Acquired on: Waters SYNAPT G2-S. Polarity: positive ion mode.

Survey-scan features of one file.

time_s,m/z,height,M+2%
245,253.144,9.1e2,-
245,139.075,9.0e2,-
245,247.132,8.5e2,-
245,249.113,5.3e2,-
245,181.086,4.9e2,-
245,179.070,4.3e2,-
245,280.097,4.0e2,-
245,203.107,3.9e2,-
246,165.055,4.4e3,-
246,349.125,3.7e3,-
246,207.065,3.2e3,-
246,444.222,1.8e3,-
246,449.178,1.8e3,-
246,267.120,1.4e3,-
246,165.091,1.4e3,-
246,178.086,1.3e3,-
246,149.098,1.3e3,-
246,132.081,1.2e3,-
246,239.059,1.0e3,-
246,425.213,9.5e2,-
246,151.075,8.6e2,-
246,137.096,7.9e2,-
246,426.177,6.7e2,-
246,181.123,5.9e2,-
246,413.264,4.2e2,-
246,307.153,4.1e2,-
246,299.128,4.1e2,-
246,169.122,4.0e2,-
247,347.113,1.9e3,-
247,131.087,8.2e2,-
247,299.090,6.8e2,-
247,191.106,4.5e2,-
248,309.087,3.1e3,-
248,485.118,3.0e3,-
248,459.092,2.1e3,-
248,283.060,1.0e3,-
248,270.170,9.1e2,-
248,263.081,5.2e2,-
248,292.153,5.0e2,-
248,368.207,4.2e2,-
